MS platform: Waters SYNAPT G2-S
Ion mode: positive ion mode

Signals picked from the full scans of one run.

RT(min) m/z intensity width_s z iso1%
0.14 251.914 6.0e2 5 - -
0.14 350.891 4.5e2 13 - -
0.14 338.899 3.0e2 4 - -
0.14 194.907 2.8e2 36 - -
0.14 487.830 2.4e2 21 - -
0.14 577.809 2.3e2 16 - -
0.16 208.990 5.6e2 8 - -
0.16 438.873 4.8e2 10 - -
0.16 484.816 3.7e2 83 - -
0.16 314.912 3.2e2 12 - -
0.16 213.956 2.9e2 11 - -
0.16 321.877 2.2e2 6 - -
0.16 311.939 1.9e2 9 - -
0.16 318.905 1.8e2 7 - -
0.17 117.980 5.1e2 8 - -
0.17 329.882 2.6e2 5 - -
0.17 198.000 2.4e2 5 - -
0.17 250.899 2.0e2 7 - -
0.17 252.960 2.0e2 12 - -
0.19 220.942 5.1e2 19 - -
0.19 432.865 3.8e2 8 - -
0.19 750.712 3.2e2 10 - -
0.19 374.867 2.7e2 8 - -
0.19 346.935 2.1e2 10 - -
0.19 460.873 2.0e2 7 - -
0.19 177.957 2.0e2 7 - -
0.21 398.901 5.2e2 9 - -
0.21 379.898 4.0e2 34 - -
0.21 214.917 4.0e2 8 - -
0.21 258.966 3.2e2 8 - -
0.21 516.852 2.6e2 7 - -
0.21 254.947 2.5e2 16 - -
0.21 508.863 2.2e2 15 - -
0.23 197.469 2.7e2 5 - -
0.23 182.989 2.7e2 7 - -
0.23 148.948 2.6e2 9 - -
0.23 148.019 2.5e2 25 - -
0.24 251.912 5.4e2 16 - -
0.24 432.852 4.0e2 12 - -
0.24 204.027 2.9e2 9 - -
0.24 494.813 2.6e2 11 - -
0.24 454.857 2.4e2 14 - -
0.24 622.762 2.2e2 11 - -
0.24 361.905 2.1e2 5 - -
0.24 291.925 1.7e2 15 - -
0.26 498.833 4.1e2 39 - -
0.26 114.971 2.8e2 16 - -
0.26 456.870 2.7e2 15 - -
0.26 117.935 2.6e2 37 - -
0.26 343.895 2.2e2 12 - -
0.26 354.898 2.1e2 12 - -
0.26 243.438 2.0e2 7 - -
0.26 385.886 2.0e2 8 - -
0.28 431.826 4.0e2 9 - -
0.28 278.914 4.0e2 13 - -
0.28 286.959 3.7e2 54 - -
0.28 368.899 3.3e2 23 - -
0.28 228.938 3.0e2 9 - -
0.28 158.970 2.9e2 17 - -
0.28 516.866 2.3e2 15 - -
0.28 454.837 2.3e2 12 - -
0.29 430.883 5.7e2 22 - -
0.29 328.938 4.7e2 10 - -
0.29 346.904 3.7e2 18 - -
0.29 310.900 3.3e2 14 - -
0.29 484.810 2.9e2 12 - -
0.29 480.854 2.8e2 8 - -
0.29 236.928 2.7e2 9 - -
0.29 476.827 2.6e2 5 - -
0.31 452.842 5.1e2 19 - -
0.31 399.852 4.8e2 9 - -
0.31 306.916 4.3e2 24 - -
0.31 400.921 3.2e2 11 - -
0.31 502.826 2.9e2 16 - -
0.31 317.933 2.5e2 13 - -
0.31 204.922 2.5e2 17 - -
0.31 270.402 2.3e2 14 - -
0.31 339.933 2.2e2 18 - -
0.31 672.727 2.0e2 20 - -
0.31 384.878 1.9e2 6 - -
0.31 378.925 1.8e2 7 - -
0.33 328.934 5.6e2 18 - -
0.33 242.949 3.8e2 10 - -
0.33 172.987 2.4e2 11 - -
0.35 512.820 4.8e2 14 - -
0.35 255.936 3.4e2 16 - -
0.35 269.916 3.3e2 13 - -
0.35 190.932 2.3e2 14 - -
0.35 315.899 2.1e2 9 - -
0.35 258.920 1.8e2 8 - -
0.37 306.908 5.7e2 11 - -
0.37 274.935 5.7e2 14 - -
0.37 426.845 4.0e2 12 - -
0.37 304.917 3.9e2 9 - -
0.37 138.976 3.7e2 27 - -
0.37 492.824 3.4e2 10 - -
0.37 409.856 3.3e2 12 - -
0.37 295.909 3.3e2 12 - -
0.37 415.849 2.9e2 18 - -
0.37 301.920 2.9e2 7 - -
0.37 223.907 2.6e2 11 - -
0.37 248.935 2.5e2 5 - -
0.37 429.866 2.4e2 13 - -
0.39 294.917 3.6e2 14 - -
0.39 398.896 3.6e2 15 - -
0.39 136.984 3.3e2 11 - -
0.39 393.876 2.9e2 22 - -
0.39 396.882 2.9e2 8 - -
0.39 389.847 2.3e2 12 - -
0.39 576.810 2.2e2 6 - -
0.41 249.416 3.4e2 28 - -
0.41 168.966 3.0e2 25 - -
0.41 374.881 2.8e2 13 - -
0.41 553.797 2.1e2 12 - -
0.43 364.887 5.6e2 7 - -
0.43 272.940 4.5e2 7 - -
0.43 240.956 4.2e2 14 - -
0.43 242.947 4.1e2 11 - -
0.43 214.925 3.8e2 9 - -
0.43 514.821 2.8e2 8 - -
0.43 486.817 2.8e2 7 - -
0.43 474.835 2.3e2 14 - -
0.43 206.005 1.9e2 5 - -
0.44 350.892 5.3e2 11 - -
0.44 272.886 4.6e2 23 - -
0.44 246.933 4.2e2 9 - -
0.44 363.865 4.0e2 13 - -
0.44 356.885 3.7e2 15 - -
0.44 562.796 3.4e2 14 - -
0.44 421.834 2.9e2 12 - -
0.44 316.895 2.8e2 9 - -
0.44 228.934 2.6e2 9 - -
0.44 250.900 2.4e2 12 - -
0.44 622.758 2.4e2 8 - -
0.44 197.469 2.2e2 11 - -
0.44 440.865 2.0e2 10 - -
0.46 212.919 5.7e2 6 - -
0.46 192.940 5.3e2 16 - -
0.46 398.901 4.7e2 9 - -
0.46 270.917 2.8e2 10 - -
0.46 308.922 2.7e2 27 - -
0.46 388.865 2.6e2 16 - -
0.46 750.712 2.0e2 11 - -
0.48 344.901 4.8e2 17 - -
0.48 432.864 4.0e2 10 - -
0.48 499.834 3.3e2 10 - -
0.48 394.887 2.9e2 13 - -
0.48 455.856 2.7e2 40 - -
0.48 213.956 2.5e2 6 - -
0.48 406.909 2.5e2 14 - -
0.48 385.886 2.4e2 11 - -
0.49 219.429 3.3e2 6 - -
0.49 508.864 3.2e2 6 - -
0.49 118.980 2.1e2 26 - -
0.49 568.823 2.0e2 16 - -
0.49 404.873 1.9e2 10 - -
0.49 275.926 1.8e2 9 - -
0.49 534.784 1.7e2 7 - -
0.51 131.930 5.0e2 6 - -
0.51 271.914 3.1e2 9 - -
0.51 420.889 2.5e2 10 - -
0.51 185.970 2.3e2 19 - -
0.51 418.848 1.7e2 4 - -
0.53 463.838 3.3e2 14 - -
0.53 552.804 2.8e2 18 - -
0.53 396.268 2.7e2 5 - -
0.53 292.904 2.4e2 8 - -
0.53 148.948 2.1e2 19 - -
0.53 690.739 2.1e2 6 - -
0.55 672.742 2.7e2 14 - -
0.55 195.970 2.3e2 15 - -
0.55 429.863 2.3e2 7 - -
0.56 430.886 5.0e2 7 - -
0.56 256.920 4.0e2 5 - -
0.56 516.842 3.8e2 16 - -
0.56 361.891 3.7e2 5 - -
0.56 353.853 3.6e2 6 - -
0.56 382.882 3.2e2 27 - -
0.56 442.864 2.8e2 14 - -
0.56 432.878 2.8e2 8 - -
0.56 181.012 2.3e2 10 - -
0.56 142.965 1.9e2 10 - -
0.58 612.767 3.9e2 23 - -
0.58 232.954 3.8e2 5 - -
0.58 186.966 3.7e2 7 - -
0.58 368.884 3.6e2 16 - -
0.58 177.010 3.3e2 8 - -
0.58 136.985 3.3e2 5 - -
0.58 208.917 3.0e2 17 - -
0.58 286.930 2.7e2 12 - -
0.58 314.875 2.7e2 13 - -
0.58 403.873 2.2e2 7 - -
0.60 364.884 6.0e2 11 - -
0.60 178.959 4.8e2 14 - -
0.60 250.924 3.9e2 6 - -
0.60 266.912 3.6e2 6 - -
0.60 242.951 3.6e2 6 - -
0.60 248.939 3.1e2 31 - -
0.60 635.781 2.5e2 12 - -
0.60 448.861 2.2e2 7 - -
0.60 494.811 2.0e2 13 - -
0.60 476.809 1.9e2 12 - -
0.61 384.930 4.9e2 14 - -
0.61 329.883 4.4e2 19 - -
0.61 356.880 4.2e2 40 - -
0.61 304.918 3.9e2 12 - -
0.61 322.914 3.8e2 11 - -
0.61 572.794 3.2e2 10 - -
0.61 191.991 2.7e2 26 - -
0.61 498.839 2.6e2 10 - -
0.61 286.891 2.5e2 9 - -
0.61 343.897 2.4e2 17 - -
0.61 432.837 2.2e2 6 - -
0.63 280.910 5.0e2 16 - -
0.63 400.909 4.1e2 7 - -
0.63 302.929 3.9e2 16 - -
0.63 318.918 3.5e2 15 - -
0.63 476.816 3.1e2 17 - -
0.63 424.844 3.0e2 15 - -
0.63 243.440 2.7e2 8 - -
0.63 222.003 2.7e2 8 - -
0.63 454.843 2.6e2 16 - -
0.63 381.900 2.4e2 11 - -
0.63 344.863 2.2e2 9 - -
0.63 544.782 2.1e2 7 - -
0.63 324.951 2.0e2 7 - -
0.65 360.889 4.8e2 27 - -
0.65 388.845 3.2e2 28 - -
0.65 158.971 3.1e2 13 - -
0.65 515.847 2.8e2 11 - -
0.65 355.883 2.5e2 8 - -
0.65 405.898 2.4e2 10 - -
0.65 264.933 2.0e2 10 - -
0.65 178.997 2.0e2 8 - -
0.65 347.882 1.8e2 9 - -
0.65 136.062 1.7e2 7 - -
0.67 432.866 3.8e2 11 - -
0.67 327.921 3.1e2 14 - -
0.67 243.947 2.8e2 13 - -
0.67 328.892 2.7e2 13 - -
0.67 576.809 2.6e2 37 - -
0.68 416.850 4.4e2 23 - -
0.68 126.971 2.8e2 11 - -
0.68 391.915 2.6e2 38 - -
0.68 562.789 2.6e2 16 - -
0.68 429.869 2.3e2 11 - -
0.68 510.860 2.1e2 12 - -
0.71 497.837 5.5e2 26 - -
0.71 512.820 5.1e2 30 - -
0.71 139.964 4.8e2 27 - -
0.71 300.933 4.8e2 16 - -
0.71 452.855 4.4e2 11 - -
0.71 301.921 3.5e2 12 - -
0.71 488.832 3.4e2 25 - -
0.71 296.913 2.4e2 5 - -
0.71 197.469 2.4e2 24 - -
0.71 750.710 2.2e2 9 - -
0.71 418.852 2.1e2 9 - -
0.71 151.923 2.0e2 11 - -
0.71 301.895 2.0e2 9 - -
0.71 414.873 1.6e2 5 - -
0.73 430.863 4.3e2 18 - -
0.73 394.875 4.2e2 20 - -
0.73 431.829 3.7e2 7 - -
0.73 454.898 3.0e2 29 - -
0.73 198.957 2.7e2 32 - -
0.73 404.874 2.6e2 12 - -
0.73 163.997 2.4e2 19 - -
0.73 400.856 2.1e2 10 - -
0.75 474.821 4.3e2 18 - -
0.75 272.886 4.2e2 10 - -
0.75 252.943 4.0e2 35 - -
0.75 242.947 3.5e2 13 - -
0.75 339.888 3.4e2 28 - -
0.75 554.794 2.6e2 18 - -
0.75 252.957 2.6e2 15 - -
0.76 430.884 5.2e2 15 - -
0.76 552.795 5.2e2 12 - -
0.76 186.965 3.8e2 12 - -
0.76 415.852 3.3e2 8 - -
0.76 198.996 2.7e2 12 - -
0.76 295.915 2.6e2 9 - -
0.76 235.939 2.4e2 11 - -
0.76 170.097 2.3e2 7 - -
0.78 226.950 3.4e2 8 - -
0.78 382.884 3.2e2 7 - -
0.78 246.945 2.9e2 15 - -
0.78 378.921 2.7e2 8 - -
0.78 460.872 2.3e2 24 - -
0.78 360.861 2.1e2 16 - -
0.78 199.181 2.0e2 9 - -
0.78 212.983 1.8e2 12 - -
0.80 311.880 4.0e2 14 - -
0.80 276.893 3.4e2 21 - -
0.80 372.909 3.2e2 10 - -
0.80 302.933 3.1e2 6 - -
0.80 228.938 2.9e2 12 - -
0.80 189.914 2.8e2 44 - -
0.80 514.822 2.8e2 5 - -
0.80 218.926 2.3e2 18 - -
0.80 278.917 2.2e2 10 - -
0.80 324.880 2.1e2 6 - -
0.80 283.898 2.0e2 14 - -
0.80 131.930 1.7e2 14 - -
0.81 145.030 5.7e2 20 - -
0.81 251.914 5.5e2 22 - -
0.81 474.815 5.1e2 12 - -
0.81 284.923 4.3e2 19 - -
0.81 400.900 3.4e2 10 - -
0.81 393.872 2.8e2 27 - -
0.81 172.978 2.7e2 11 - -
0.81 420.882 2.7e2 9 - -
0.81 361.904 2.7e2 5 - -
0.81 315.897 2.1e2 14 - -
0.81 179.063 1.6e2 9 - -
0.83 398.910 6.0e2 13 - -
0.83 361.892 4.0e2 15 - -
0.83 515.843 3.7e2 51 - -
0.83 378.886 2.9e2 14 - -
0.83 355.873 2.7e2 7 - -
0.83 366.871 2.5e2 8 - -
0.83 205.908 2.3e2 12 - -
0.83 470.857 2.0e2 14 - -
0.85 256.918 5.1e2 14 - -
0.85 426.844 4.2e2 7 - -
0.85 259.963 4.1e2 22 - -
0.85 344.899 3.6e2 9 - -
0.85 148.948 3.2e2 12 - -
0.85 268.937 3.1e2 11 - -
0.85 148.019 2.5e2 13 - -
0.85 415.847 2.3e2 4 - -
0.87 399.857 5.7e2 19 - -
0.87 342.893 4.9e2 10 - -
0.87 432.864 4.7e2 8 - -
0.87 130.966 3.3e2 18 - -
0.87 410.890 3.3e2 20 - -
0.87 429.866 3.2e2 6 - -
0.87 219.924 3.1e2 15 - -
0.87 394.886 2.8e2 9 - -
0.87 228.970 2.8e2 7 - -
0.88 512.809 4.1e2 19 - -
0.88 378.896 3.9e2 9 - -
0.88 448.886 2.8e2 10 - -
0.88 326.885 2.8e2 15 - -
0.88 492.823 2.8e2 9 - -
0.88 181.011 2.7e2 19 - -
0.88 265.930 2.2e2 17 - -
0.90 240.954 4.1e2 9 - -
0.90 181.979 3.8e2 6 - -
0.90 255.935 3.4e2 32 - -
0.90 353.851 3.2e2 18 - -
0.90 354.893 3.0e2 13 - -
0.90 322.915 3.0e2 11 - -
0.90 577.810 2.3e2 8 - -
0.90 398.898 1.8e2 11 - -
0.92 311.882 4.2e2 17 - -
0.92 552.790 3.5e2 11 - -
0.92 416.854 3.4e2 18 - -
0.92 575.816 3.3e2 12 - -
0.92 220.022 3.0e2 25 - -
0.92 300.922 2.5e2 14 - -
0.92 218.966 2.4e2 7 - -
0.92 732.702 1.6e2 7 - -
0.93 258.966 4.8e2 9 - -
0.93 208.913 3.9e2 6 - -
0.93 295.906 3.8e2 12 - -
0.93 344.895 3.8e2 16 - -
0.93 329.886 3.1e2 10 - -
0.93 494.814 3.0e2 21 - -
0.93 502.823 2.8e2 20 - -
0.93 328.947 2.6e2 12 - -
0.93 232.952 2.5e2 12 - -
0.93 464.842 2.4e2 7 - -
0.93 362.905 1.9e2 9 - -
0.95 294.916 4.7e2 15 - -
0.95 246.931 4.7e2 7 - -
0.95 420.887 3.2e2 21 - -
0.95 456.874 3.2e2 15 - -
0.95 453.843 2.2e2 11 - -
0.95 342.870 2.1e2 9 - -
0.95 314.874 1.9e2 10 - -
0.95 466.822 1.9e2 16 - -
0.97 424.850 4.4e2 19 - -
0.97 406.897 4.1e2 6 - -
0.97 522.818 3.7e2 7 - -
0.97 544.784 3.6e2 14 - -
0.97 276.923 3.6e2 10 - -
0.97 318.918 3.3e2 10 - -
0.97 236.939 2.8e2 17 - -
0.99 384.881 2.4e2 6 - -
1.00 271.911 5.0e2 56 - -
1.00 258.926 2.7e2 13 - -
1.00 566.809 2.6e2 12 - -
1.02 378.899 6.0e2 18 - -
1.02 208.968 3.9e2 11 - -
1.02 279.903 3.3e2 36 - -
1.02 338.869 3.2e2 7 - -
1.02 252.959 2.3e2 10 - -
1.02 238.981 2.2e2 7 - -
1.02 301.924 2.2e2 12 - -
